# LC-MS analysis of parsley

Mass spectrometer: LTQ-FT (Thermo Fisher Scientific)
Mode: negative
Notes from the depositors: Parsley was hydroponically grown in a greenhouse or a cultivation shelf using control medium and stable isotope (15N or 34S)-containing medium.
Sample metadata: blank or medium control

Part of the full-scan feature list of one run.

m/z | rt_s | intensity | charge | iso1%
957.1407 | 3778 | 9.2e2 | - | -
450.2253 | 3778 | 7.5e2 | - | -
403.2155 | 3781 | 7.9e2 | - | -
491.1323 | 3784 | 1.0e3 | - | -
520.0891 | 3784 | 9.4e2 | - | -
368.4903 | 3787 | 1.2e3 | - | -
1105.4878 | 3789 | 1.5e3 | - | -
1381.8438 | 3789 | 1.3e3 | - | -
502.5076 | 3789 | 9.3e2 | - | -
221.8426 | 3789 | 8.6e2 | - | -
403.2519 | 3792 | 1.7e3 | - | -
502.4905 | 3792 | 1.2e3 | - | -
614.1693 | 3795 | 2.3e3 | - | -
690.9384 | 3795 | 2.2e3 | - | -
552.7533 | 3795 | 1.8e3 | - | -
789.6419 | 3795 | 1.4e3 | - | -
448.5417 | 3795 | 8.5e2 | - | -
480.9701 | 3801 | 1.4e3 | - | -
482.4272 | 3801 | 9.9e2 | - | -
389.2358 | 3801 | 9.3e2 | - | -
516.7293 | 3801 | 8.0e2 | - | -
614.1366 | 3804 | 2.1e3 | - | -
690.9042 | 3804 | 1.9e3 | - | -
552.7266 | 3804 | 1.6e3 | - | -
611.6100 | 3804 | 8.3e2 | - | -
451.0721 | 3804 | 8.3e2 | - | -
502.4788 | 3804 | 8.1e2 | - | -
690.9167 | 3807 | 2.2e3 | - | -
552.7370 | 3807 | 2.0e3 | - | -
345.4632 | 3807 | 9.5e2 | - | -
544.9657 | 3807 | 9.4e2 | - | -
275.1683 | 3810 | 1.5e3 | - | -
368.5006 | 3812 | 1.0e3 | - | -
491.1323 | 3812 | 9.3e2 | - | -
417.2312 | 3815 | 1.3e3 | - | -
219.8454 | 3815 | 1.2e3 | - | -
921.2295 | 3815 | 1.0e3 | - | -
345.4693 | 3815 | 8.1e2 | - | -
289.1839 | 3821 | 1.2e3 | - | -
594.9628 | 3824 | 9.3e2 | - | -
